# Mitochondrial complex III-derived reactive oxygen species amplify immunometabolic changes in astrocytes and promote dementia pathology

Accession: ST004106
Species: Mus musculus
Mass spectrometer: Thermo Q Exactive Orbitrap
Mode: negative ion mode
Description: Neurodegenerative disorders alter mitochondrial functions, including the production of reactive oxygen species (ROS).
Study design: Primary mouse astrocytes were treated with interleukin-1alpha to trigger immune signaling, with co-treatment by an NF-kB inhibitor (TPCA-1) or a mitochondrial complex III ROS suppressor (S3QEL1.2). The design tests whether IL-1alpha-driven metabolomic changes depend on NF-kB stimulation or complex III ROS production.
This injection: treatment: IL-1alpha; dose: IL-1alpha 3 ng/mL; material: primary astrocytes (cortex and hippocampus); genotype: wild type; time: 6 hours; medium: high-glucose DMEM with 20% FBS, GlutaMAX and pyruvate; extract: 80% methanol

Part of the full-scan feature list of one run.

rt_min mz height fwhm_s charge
11.95 304.044 3.5e5 12 -
11.95 253.009 3.1e5 11 -
11.95 237.988 2.6e5 10 -
11.95 197.970 2.3e5 13 -
11.95 217.989 1.5e5 13 -
11.95 252.996 1.2e5 10 -
11.95 115.015 1.1e5 98 -
11.95 290.965 1.1e5 8 -
11.95 347.059 8.7e4 15 -
11.95 375.080 8.4e4 10 -
11.95 115.076 7.6e4 53 -
11.95 274.141 7.4e4 13 -
11.95 245.033 6.3e4 17 -
11.95 555.153 6.0e4 8 -
11.95 465.111 5.0e4 6 -
11.95 547.167 4.9e4 11 -
11.95 150.056 4.8e4 43 -
11.97 361.007 3.4e5 23 1
11.97 202.026 3.2e5 77 -
11.97 175.025 2.7e5 11 -
11.97 265.083 2.3e5 10 -
11.97 179.047 2.1e5 13 -
11.97 365.001 1.7e5 7 -
11.97 228.965 1.5e5 12 -
11.97 260.088 1.3e5 12 -
11.97 142.020 1.2e5 60 -
11.97 447.138 1.1e5 8 -
11.97 276.039 8.6e4 18 -
11.97 142.016 7.3e4 12 -
11.97 506.020 6.6e4 5 -
11.97 480.112 6.4e4 6 -
11.97 238.981 6.2e4 16 -
11.97 331.072 5.8e4 10 -
11.97 309.102 5.8e4 7 -
11.97 313.018 5.7e4 7 -
11.97 157.014 5.5e4 34 -
11.97 164.035 4.5e4 22 -
11.97 250.988 4.3e4 11 -
11.97 165.040 4.2e4 19 -
11.97 189.040 4.1e4 29 -
11.97 363.021 4.1e4 7 -
11.99 174.031 1.4e5 10 -
11.99 230.973 1.4e5 10 -
11.99 162.023 1.3e5 10 -
11.99 240.063 1.2e5 8 -
11.99 438.101 1.1e5 9 -
11.99 202.029 9.4e4 22 -
11.99 136.991 7.7e4 59 -
11.99 462.113 6.7e4 6 -
11.99 185.082 6.6e4 79 -
11.99 342.040 6.6e4 11 -
11.99 100.946 5.1e4 21 -
11.99 264.041 4.3e4 7 -
11.99 108.045 3.8e4 24 -
12.01 268.983 2.9e5 15 -
12.01 359.055 2.1e5 11 -
12.01 266.088 2.0e5 16 -
12.01 171.041 1.9e5 13 -
12.01 405.091 1.5e5 7 -
12.01 318.059 1.1e5 10 -
12.01 375.015 1.0e5 10 -
12.01 189.052 8.7e4 10 -
12.01 250.980 7.9e4 11 -
12.01 361.065 7.5e4 9 -
12.01 248.023 7.0e4 11 -
12.01 358.059 7.0e4 7 -
12.01 121.031 6.5e4 84 -
12.01 187.010 5.9e4 22 -
12.01 291.027 5.3e4 44 -
12.01 182.013 5.1e4 10 -
12.03 203.023 3.9e5 78 -
12.03 412.075 2.0e5 10 -
12.03 402.986 1.7e5 10 -
12.03 261.038 1.5e5 10 -
12.03 175.038 1.1e5 11 -
12.03 404.024 1.1e5 7 -
12.03 344.971 1.1e5 11 -
12.03 283.264 9.8e4 90 -
12.03 270.101 9.4e4 73 -
12.03 310.071 8.5e4 11 -
12.03 249.983 8.4e4 12 -
12.03 156.998 6.5e4 57 -
12.03 404.938 5.9e4 7 -
12.03 228.028 4.2e4 11 -
12.03 152.046 3.9e4 22 -
12.03 384.976 3.9e4 5 -
12.03 169.087 2.6e4 9 -
12.05 253.050 2.7e5 11 -
12.05 373.029 1.7e5 10 -
12.05 219.978 1.4e5 12 -
12.05 393.074 1.3e5 9 -
12.05 158.952 9.0e4 9 -
12.05 80.975 7.6e4 10 -
12.05 126.056 6.0e4 16 -
12.05 640.143 5.1e4 7 -
12.05 437.032 4.1e4 9 -
12.05 223.056 3.9e4 9 -
12.05 89.044 2.7e4 18 -
12.07 351.047 2.4e5 11 -
12.07 99.006 1.9e5 70 -
12.07 250.973 1.1e5 11 -
12.07 313.044 1.1e5 10 -
12.07 252.988 7.1e4 9 -
12.07 584.065 6.3e4 10 -
12.07 87.045 5.0e4 48 -
12.07 314.013 4.9e4 12 -
12.07 253.092 4.6e4 43 -
12.07 285.018 4.6e4 12 -
12.07 373.017 4.4e4 12 -
12.07 103.004 3.9e4 13 -
12.07 143.046 3.7e4 17 -
12.09 156.030 2.0e5 21 -
12.09 288.006 1.9e5 10 -
12.09 267.989 1.4e5 13 -
12.09 259.022 1.4e5 11 -
12.09 562.083 1.3e5 9 -
12.09 517.112 1.2e5 12 -
12.09 593.078 9.1e4 7 -
12.09 773.118 6.0e4 7 -
12.09 432.095 4.5e4 7 -
12.09 338.109 3.2e4 9 -
12.11 291.083 3.9e5 7 1
12.11 443.046 3.4e5 11 -
12.11 292.019 2.1e5 13 -
12.11 289.995 2.0e5 9 -
12.11 211.025 1.8e5 11 -
12.11 519.040 1.0e5 10 -
12.11 865.115 9.3e4 6 -
12.11 462.101 5.6e4 9 -
12.11 374.021 4.6e4 13 -
12.11 311.976 4.5e4 9 -
12.11 309.953 4.3e4 10 -
12.11 180.900 3.8e4 6 -
12.11 139.007 3.5e4 15 -
12.11 144.012 2.6e4 12 -
12.14 120.981 4.0e5 11 -
12.14 654.083 1.8e5 9 -
12.14 843.136 1.6e5 6 -
12.14 508.012 1.4e5 15 -
12.14 143.108 9.9e4 88 -
12.14 370.054 7.7e4 7 -
12.14 323.028 7.2e4 12 -
12.14 443.033 6.3e4 12 -
12.14 501.030 5.9e4 5 -
12.14 387.071 5.0e4 9 -
12.14 201.017 4.8e4 7 -
12.14 274.008 4.6e4 11 -
12.14 503.999 4.0e4 7 -
12.14 247.984 3.7e4 10 -
12.14 155.071 3.5e4 15 -
12.14 448.004 3.4e4 9 -
12.14 216.051 3.2e4 11 -
12.14 150.019 3.0e4 11 -
12.14 329.975 2.8e4 9 -
12.14 157.025 2.7e4 15 -
12.16 221.024 1.8e5 79 -
12.16 637.058 1.1e5 10 -
12.16 419.053 7.6e4 21 -
12.16 824.175 6.3e4 9 -
12.16 269.941 5.0e4 17 -
12.16 222.063 4.8e4 19 -
12.18 243.027 1.0e5 12 -
12.18 184.001 7.7e4 12 -
12.18 201.052 4.6e4 18 -
12.18 351.969 3.9e4 11 -
12.18 172.098 3.7e4 17 -
12.18 659.038 3.7e4 9 -
12.20 341.004 3.8e5 10 -
12.20 344.038 1.7e5 7 -
12.20 380.026 1.3e5 9 -
12.20 179.014 1.2e5 73 -
12.20 228.957 1.2e5 7 -
12.20 210.040 7.1e4 7 -
12.20 322.043 6.4e4 10 -
12.20 400.971 5.7e4 7 -
12.20 332.038 5.0e4 6 -
12.20 509.014 4.5e4 11 -
12.20 138.056 4.0e4 57 -
12.20 195.041 3.8e4 6 -
12.20 116.043 3.5e4 9 -
12.20 204.070 2.6e4 6 -
12.22 324.945 1.9e5 6 -
12.22 839.092 1.7e5 6 -
12.22 817.110 1.7e5 9 1
12.22 331.043 1.0e5 6 -
12.22 476.074 7.7e4 6 -
12.22 460.086 7.4e4 7 -
12.22 342.955 4.7e4 5 -
12.22 142.026 3.7e4 23 -
12.22 635.121 3.4e4 5 -
12.22 134.025 3.1e4 13 -
12.24 417.037 3.8e5 6 -
12.24 398.955 1.9e5 5 -
12.24 497.101 1.6e5 11 -
12.24 112.051 1.2e5 12 -
12.24 151.521 1.2e5 7 -
12.24 684.050 1.2e5 6 -
12.24 257.033 1.2e5 11 -
12.24 329.028 1.1e5 5 -
12.24 688.065 9.3e4 5 -
12.24 362.031 7.1e4 7 -
12.24 186.041 6.6e4 29 -
12.24 335.157 5.2e4 11 -
12.24 233.154 4.4e4 21 -
12.24 356.999 3.9e4 6 -
12.24 121.041 2.9e4 9 -
12.26 326.934 2.8e5 4 -
12.26 268.916 2.1e5 7 -
12.26 726.032 1.6e5 5 -
12.26 265.974 1.6e5 6 -
12.26 329.987 9.7e4 16 -
12.26 154.928 6.9e4 28 -
12.26 307.151 5.9e4 13 -
12.26 387.117 5.8e4 11 -
12.28 345.016 2.2e5 5 -
12.28 399.009 2.0e5 5 -
12.28 704.051 1.8e5 4 -
12.28 113.044 7.9e4 6 -
12.28 239.034 6.3e4 10 -
12.28 248.957 4.6e4 9 -
12.30 268.983 3.7e5 7 -
12.30 193.953 2.8e5 5 -
12.30 197.894 2.8e5 7 -
12.30 224.023 2.2e5 5 -
12.30 178.884 1.9e5 6 -
12.30 135.031 5.3e4 18 -
12.32 146.025 1.9e5 57 -
12.32 255.233 1.8e5 97 -
12.32 523.998 1.7e5 6 -
12.32 257.006 1.5e5 6 -
12.32 189.051 1.3e5 4 -
12.32 534.804 1.1e5 5 -
12.32 319.037 8.4e4 4 -
12.34 73.029 3.2e5 23 -
12.34 241.059 2.6e5 11 -
12.34 214.996 2.1e5 8 -
12.34 175.947 1.7e5 6 -
12.34 300.049 1.2e5 6 -
12.34 86.025 1.2e5 86 -
12.34 652.754 6.2e4 5 -
12.36 78.956 3.6e5 5 -
12.36 176.922 3.2e5 17 -
12.36 99.009 2.7e5 19 -
12.36 245.006 1.8e5 7 -
12.36 184.061 1.7e5 13 -
12.36 339.036 1.6e5 7 -
12.36 262.093 1.5e5 17 -
12.38 510.844 3.7e5 16 -
12.38 140.976 3.5e5 17 -
12.38 236.902 2.9e5 24 -
12.38 80.963 2.6e5 18 -
12.38 79.966 2.1e5 11 -
12.38 77.884 8.7e4 14 -
12.38 258.926 8.5e4 21 -
12.40 73.232 3.0e5 16 -
12.40 202.072 2.3e5 17 -
12.40 103.040 2.0e5 7 -
12.40 114.056 1.7e5 6 -
12.40 404.053 1.7e5 11 -
12.42 445.052 3.5e5 17 -
12.42 264.952 2.7e5 13 -
12.42 282.962 6.9e4 12 -
12.44 314.893 3.9e5 17 -
12.44 514.823 2.3e5 34 -
12.44 413.870 1.9e5 12 -
12.44 146.028 1.8e5 13 -
12.44 840.306 1.6e5 12 -
12.44 176.959 7.3e4 12 -
12.46 176.997 2.9e5 11 -
12.46 178.960 2.4e5 29 -
12.46 277.033 1.7e5 16 -
12.46 330.879 1.7e5 13 -
12.46 192.023 1.7e5 18 -
12.46 880.782 1.4e5 19 -
12.46 293.054 1.4e5 14 -
12.46 537.742 8.6e4 8 -
12.46 73.215 7.6e4 18 -
12.48 194.969 3.9e5 12 -
12.48 176.873 3.3e5 14 -
12.48 99.020 2.0e5 405 -
12.48 162.019 1.4e5 12 -
12.48 292.790 1.1e5 14 -
12.50 732.722 2.5e5 19 -
12.50 189.051 1.6e5 10 -
12.50 164.072 1.5e5 10 -
12.50 139.016 1.5e5 21 -
12.50 176.955 1.4e5 15 -
12.50 194.984 1.4e5 11 -
12.50 110.025 1.3e5 406 -
12.52 273.002 1.9e5 10 -
12.52 87.020 1.5e5 11 -
12.52 154.014 1.4e5 5 -
12.52 192.014 1.2e5 19 -
12.52 618.784 1.0e5 12 -
12.52 374.913 5.6e4 8 -
12.54 198.917 3.0e5 29 -
12.54 416.840 2.6e5 5 -
12.54 512.839 6.9e4 17 -
12.56 397.889 2.7e5 17 -
12.56 255.233 2.0e5 304 -
12.56 181.072 1.9e5 10 -
12.56 416.850 1.6e5 12 -
12.56 634.744 1.5e5 15 -
12.56 791.319 1.3e5 22 -
12.56 112.015 1.3e5 236 -
12.56 112.004 1.1e5 120 -
12.56 154.026 1.0e5 8 -
12.56 278.934 6.1e4 10 -
12.58 415.845 3.3e5 30 -
12.58 111.020 3.1e5 310 -
12.58 96.944 3.0e5 15 -
12.58 193.035 1.2e5 27 -
12.58 207.051 1.1e5 53 -
12.58 283.264 1.0e5 302 -
12.58 157.014 9.3e4 17 -
12.58 495.866 9.0e4 29 -
12.60 145.050 1.8e5 307 -
12.60 126.031 1.2e5 28 -
12.60 143.108 1.2e5 301 -
12.60 185.082 8.3e4 31 -
12.62 261.028 1.4e5 7 -
12.62 215.033 1.0e5 6 -
12.62 171.102 8.2e4 302 -
12.62 554.778 7.9e4 15 -
12.62 78.962 6.5e4 7 -
12.62 478.921 4.3e4 15 -
12.64 316.868 1.5e5 11 -
12.64 203.056 9.6e4 11 -
12.64 142.026 3.5e4 9 -
12.64 152.046 2.6e4 6 -
12.66 125.024 2.5e5 216 -
12.66 140.035 1.8e5 301 -
12.66 126.020 1.7e5 306 -
12.66 139.017 1.4e5 27 -
12.66 94.972 6.9e4 13 -
12.66 222.070 6.9e4 15 -
12.66 391.020 6.4e4 5 -
12.66 394.846 3.6e4 9 -
12.68 123.056 8.9e4 303 -
12.68 194.976 5.7e4 6 -
12.70 128.010 2.6e5 307 -
12.70 436.827 1.4e5 32 -
12.70 652.755 1.1e5 27 -
12.70 432.856 9.5e4 21 -
12.70 454.976 8.7e4 18 -
12.70 115.076 6.8e4 306 -
12.70 474.812 6.4e4 14 -
12.70 308.057 6.1e4 12 -
12.70 240.979 5.6e4 20 -
12.70 314.880 4.8e4 13 -
12.72 534.804 1.9e5 37 -
12.72 279.566 1.4e5 14 -
12.72 260.025 1.3e5 15 -
12.72 115.015 8.3e4 298 -
12.72 194.921 6.8e4 11 -
12.72 612.800 5.7e4 19 -
12.72 130.039 5.4e4 33 -
12.72 100.040 4.8e4 11 -
12.72 165.019 4.6e4 9 -
12.72 168.066 2.6e4 6 -
12.74 387.092 3.3e5 11 1
12.74 496.862 2.7e5 39 -
12.74 172.025 1.6e5 17 -
12.74 157.087 9.9e4 312 -
12.74 294.871 6.1e4 6 -
12.74 176.999 6.1e4 10 -
12.74 179.035 5.7e4 6 -
12.74 182.046 5.4e4 104 -
12.74 611.799 5.2e4 21 -
12.74 138.056 4.8e4 9 -
12.76 75.009 3.9e5 5 -
12.76 560.139 2.0e5 15 1
12.76 96.995 1.6e5 5 -
12.76 153.030 1.4e5 312 -
12.76 114.056 8.8e4 25 -
12.76 164.035 5.4e4 136 -
12.76 583.045 4.0e4 9 -
12.76 151.061 3.5e4 17 -
12.78 241.059 2.6e5 21 -
12.78 178.884 2.5e5 31 -
12.78 109.041 1.2e5 301 -
12.78 103.040 1.0e5 295 -
12.78 97.974 9.9e4 6 -
12.78 339.036 6.0e4 17 -
12.78 170.997 5.5e4 28 -
12.78 518.844 3.9e4 14 -
12.78 316.909 3.7e4 19 -
12.80 197.894 3.6e5 30 1
12.80 510.859 3.2e5 25 -
12.80 261.001 2.0e5 14 -
12.80 198.893 1.3e5 23 -
12.80 137.986 8.0e4 26 -
12.80 127.004 7.7e4 104 -
12.80 135.031 6.5e4 15 -
12.80 135.971 6.0e4 27 -
12.80 806.752 5.6e4 7 -
12.80 154.928 5.3e4 22 -
12.80 158.910 5.2e4 12 -
12.80 179.046 4.5e4 14 -
12.80 804.784 4.4e4 17 -
